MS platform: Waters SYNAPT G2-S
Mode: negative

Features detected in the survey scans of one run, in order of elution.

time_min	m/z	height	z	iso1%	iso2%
10.57	844.465	6.3e2	-	-	-
10.57	872.448	6.1e2	-	-	-
10.58	831.501	2.3e3	-	-	-
10.58	824.558	1.8e3	-	-	-
10.58	870.518	1.3e3	-	-	-
10.58	892.475	1.1e3	-	-	-
10.58	845.523	9.7e2	-	-	-
10.58	799.539	7.1e2	-	-	-
10.58	871.440	6.0e2	-	-	-
10.58	725.391	3.4e2	-	-	-
10.60	299.259	2.0e3	-	-	-
10.60	592.361	1.7e3	-	-	-
10.60	793.492	9.8e2	-	-	-
10.60	805.485	7.2e2	-	-	-
10.60	777.525	6.4e2	-	-	-
10.60	805.429	6.3e2	-	-	-
10.62	751.530	1.1e3	-	-	-
10.62	844.490	7.4e2	-	-	-
10.62	905.517	6.6e2	-	-	-
10.62	857.456	5.7e2	-	-	-
10.62	662.330	5.5e2	-	-	-
10.62	825.467	5.5e2	-	-	-
10.62	880.480	4.8e2	-	-	-
10.62	969.554	4.4e2	-	-	-
10.62	321.210	4.1e2	-	-	-
10.65	704.376	1.0e3	1	44	-
10.65	902.538	9.5e2	-	-	-
10.65	889.444	8.1e2	-	-	-
10.65	907.424	6.4e2	-	-	-
10.65	812.435	6.1e2	-	-	-
10.65	792.506	5.8e2	-	-	-
10.65	817.495	5.1e2	-	-	-
10.65	844.450	5.0e2	-	-	-
10.65	828.477	4.9e2	-	-	-
10.66	868.471	1.8e3	-	-	-
10.66	906.436	1.5e3	-	-	-
10.66	723.501	1.3e3	-	-	-
10.66	794.504	9.8e2	-	-	-
10.66	622.334	8.9e2	-	-	-
10.66	843.506	7.2e2	-	-	-
10.66	847.570	6.0e2	-	-	-
10.66	784.518	5.3e2	-	-	-
10.66	578.342	4.0e2	-	-	-
10.68	255.232	2.1e3	-	-	-
10.68	491.321	1.8e3	-	-	-
10.68	848.534	1.4e3	-	-	-
10.68	552.367	1.3e3	-	-	-
10.68	492.345	1.0e3	-	-	-
10.68	733.546	9.8e2	-	-	-
10.68	845.536	7.7e2	-	-	-
10.68	849.443	6.9e2	-	-	-
10.68	873.542	6.5e2	-	-	-
10.68	706.390	6.1e2	-	-	-
10.68	872.496	5.3e2	-	-	-
10.68	915.521	5.1e2	-	-	-
10.68	893.475	4.7e2	-	-	-
10.70	817.512	1.4e3	-	-	-
10.70	890.463	1.3e3	-	-	-
10.70	818.514	1.2e3	-	-	-
10.70	906.422	1.1e3	-	-	-
10.70	480.314	9.3e2	-	-	-
10.70	878.507	8.5e2	-	-	-
10.70	863.483	8.4e2	1	70	-
10.70	824.446	7.1e2	-	-	-
10.70	844.516	6.6e2	-	-	-
10.70	890.426	6.5e2	-	-	-
10.70	789.467	5.1e2	-	-	-
10.70	676.345	5.0e2	-	-	-
10.70	707.518	4.5e2	-	-	-
10.70	924.561	4.2e2	-	-	-
10.70	845.460	3.1e2	-	-	-
10.71	722.507	2.7e3	-	-	-
10.71	898.573	1.2e3	-	-	-
10.71	902.508	1.1e3	1	79	-
10.71	897.491	8.4e2	-	-	-
10.71	900.515	8.1e2	-	-	-
10.71	789.536	8.0e2	-	-	-
10.71	909.566	7.5e2	-	-	-
10.71	876.467	5.7e2	-	-	-
10.71	907.473	4.4e2	-	-	-
10.71	761.505	4.4e2	-	-	-
10.71	933.470	3.7e2	-	-	-
10.73	926.518	6.8e2	-	-	-
10.73	807.402	4.3e2	-	-	-
10.73	678.477	3.4e2	-	-	-
10.75	871.550	8.8e2	-	-	-
10.75	847.527	7.5e2	-	-	-
10.75	821.553	7.4e2	-	-	-
10.75	838.432	5.0e2	-	-	-
10.77	541.268	1.6e3	-	-	-
10.77	716.577	9.8e2	-	-	-
10.77	875.561	7.6e2	-	-	-
10.77	871.518	7.4e2	-	-	-
10.77	876.516	6.5e2	-	-	-
10.77	474.204	4.6e2	-	-	-
10.77	1128.890	3.5e2	-	-	-
10.78	441.219	7.3e2	-	-	-
10.78	878.500	5.8e2	-	-	-
10.78	794.495	5.4e2	-	-	-
10.78	757.527	5.1e2	-	-	-
10.78	895.558	4.7e2	-	-	-
10.78	891.433	4.6e2	-	-	-
10.78	834.558	4.5e2	-	-	-
10.80	776.512	2.3e3	1	53	-
10.80	813.548	1.8e3	-	-	-
10.80	283.110	9.9e2	-	-	-
10.80	876.567	6.8e2	-	-	-
10.80	950.526	5.0e2	-	-	-
10.83	642.361	1.3e3	-	-	-
10.83	899.529	6.7e2	-	-	-
10.83	830.493	4.8e2	-	-	-
10.83	676.347	4.6e2	-	-	-
10.83	763.401	3.8e2	-	-	-
10.85	297.243	1.1e3	-	-	-
10.85	892.648	5.8e2	-	-	-
10.85	784.531	4.9e2	-	-	-
10.85	891.572	4.7e2	-	-	-
10.86	876.499	1.7e3	-	-	-
10.86	699.494	7.7e2	-	-	-
10.86	736.490	7.2e2	-	-	-
10.86	748.569	7.0e2	-	-	-
10.86	897.571	5.4e2	-	-	-
10.86	650.366	4.4e2	-	-	-
10.86	858.607	4.0e2	-	-	-
10.86	929.534	3.0e2	-	-	-
10.88	871.534	1.0e3	-	-	-
10.88	744.491	4.6e2	-	-	-
10.90	907.531	2.2e3	-	-	-
10.90	876.486	1.0e3	-	-	-
10.90	889.451	8.0e2	-	-	-
10.90	468.300	6.8e2	-	-	-
10.90	910.541	6.3e2	-	-	-
10.90	887.458	5.0e2	-	-	-
10.90	793.395	4.7e2	-	-	-
10.91	577.261	2.7e3	-	-	-
10.91	776.597	1.3e3	-	-	-
10.91	751.534	1.2e3	-	-	-
10.93	823.535	1.5e3	-	-	-
10.93	850.551	1.4e3	-	-	-
10.93	893.573	1.2e3	-	-	-
10.93	843.529	1.0e3	1	67	93
10.93	505.275	8.7e2	-	-	-
10.93	807.580	7.3e2	-	-	-
10.93	452.320	5.7e2	-	-	-
10.93	877.474	4.7e2	-	-	-
10.93	816.542	4.6e2	-	-	-
10.93	869.425	3.8e2	-	-	-
10.95	844.499	7.8e2	-	-	-
10.95	880.603	4.6e2	-	-	-
10.95	718.507	4.2e2	-	-	-
10.97	508.340	2.3e3	-	-	-
10.97	868.468	1.5e3	-	-	-
10.97	809.532	1.0e3	-	-	-
10.97	787.501	7.7e2	-	-	-
10.97	756.487	5.4e2	-	-	-
10.97	900.486	4.6e2	-	-	-
10.97	873.512	4.6e2	-	-	-
10.98	750.480	1.5e3	-	-	-
10.98	846.535	1.0e3	-	-	-
10.98	871.548	9.8e2	-	-	-
10.98	932.474	6.7e2	-	-	-
10.98	891.473	6.0e2	-	-	-
10.98	844.567	4.6e2	-	-	-
11.01	791.503	2.7e3	-	-	-
11.01	719.468	2.3e3	-	-	-
11.01	914.582	1.8e3	-	-	-
11.01	480.323	1.5e3	-	-	-
11.01	694.472	1.5e3	-	-	-
11.01	820.420	1.4e3	-	-	-
11.01	747.565	1.2e3	-	-	-
11.01	780.554	1.2e3	-	-	-
11.01	851.476	1.0e3	-	-	-
11.01	305.215	9.6e2	-	-	-
11.01	871.571	8.9e2	-	-	-
11.01	781.496	8.6e2	-	-	-
11.01	815.549	7.8e2	-	-	-
11.01	582.341	7.7e2	-	-	-
11.01	825.543	7.4e2	-	-	-
11.01	821.562	7.3e2	-	-	-
11.01	833.598	7.2e2	-	-	-
11.01	763.561	7.1e2	-	-	-
11.01	805.484	6.8e2	-	-	-
11.01	939.408	6.6e2	1	60	-
11.01	757.517	6.4e2	-	-	-
11.01	733.520	6.0e2	-	-	-
11.01	951.546	5.8e2	-	-	-
11.01	828.491	5.8e2	-	-	-
11.01	752.539	5.7e2	-	-	-
11.01	849.486	5.0e2	-	-	-
11.01	807.415	4.6e2	-	-	-
11.01	703.538	4.6e2	-	-	-
11.01	795.548	3.9e2	-	-	-
11.03	890.573	1.3e3	-	-	-
11.03	737.477	1.3e3	-	-	-
11.03	823.554	8.6e2	-	-	-
11.03	799.529	6.0e2	-	-	-
11.03	687.542	5.6e2	-	-	-
11.03	838.434	4.7e2	-	-	-
11.05	789.471	1.4e3	1	51	-
11.05	878.585	9.2e2	-	-	-
